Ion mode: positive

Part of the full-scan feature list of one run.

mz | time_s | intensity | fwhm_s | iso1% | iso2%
291.927 | 675 | 2.4e3 | 14 | - | -
280.873 | 675 | 2.3e3 | 3 | - | -
356.055 | 675 | 2.1e3 | 3 | - | -
215.927 | 675 | 2.0e3 | 4 | - | -
289.927 | 675 | 6.0e3 | 70 | - | -
260.925 | 675 | 4.0e3 | 3 | - | -
216.086 | 675 | 3.6e3 | 4 | - | -
272.929 | 676 | 4.3e3 | 6 | - | -
241.979 | 676 | 4.3e3 | 15 | - | -
158.483 | 676 | 2.4e3 | 12 | - | -
305.897 | 676 | 2.3e3 | 12 | - | -
261.895 | 676 | 5.3e3 | 3 | - | -
234.949 | 676 | 4.3e3 | 3 | - | -
277.860 | 676 | 4.0e3 | 16 | - | -
314.013 | 676 | 3.3e3 | 25 | - | -
290.946 | 676 | 2.5e3 | 3 | - | -
247.894 | 676 | 5.7e3 | 13 | - | -
255.013 | 676 | 3.1e3 | 5 | - | -
136.929 | 677 | 2.3e3 | 44 | - | -
237.910 | 677 | 2.1e3 | 3 | - | -
232.930 | 677 | 4.7e3 | 1 | - | -
256.954 | 677 | 2.2e3 | 6 | - | -
184.983 | 677 | 3.6e3 | 3 | - | -
322.871 | 678 | 2.4e3 | 5 | - | -
275.888 | 678 | 2.9e3 | 4 | - | -
288.923 | 678 | 2.6e3 | 2 | - | -
219.156 | 678 | 2.1e3 | 4 | - | -
220.166 | 678 | 4.2e3 | 5 | - | -
215.924 | 679 | 2.6e3 | 17 | - | -
241.976 | 679 | 4.0e3 | 3 | - | -
266.878 | 679 | 3.8e3 | 2 | - | -
332.024 | 679 | 2.2e3 | 15 | - | -
257.975 | 679 | 2.0e3 | 2 | - | -
295.884 | 680 | 2.9e3 | 8 | - | -
258.883 | 680 | 4.6e3 | 3 | - | -
237.074 | 680 | 4.3e3 | 2 | - | -
279.913 | 680 | 2.9e3 | 5 | - | -
117.457 | 680 | 2.0e3 | 31 | - | -
210.941 | 680 | 2.2e3 | 5 | - | -
237.077 | 681 | 4.6e3 | 2 | - | -
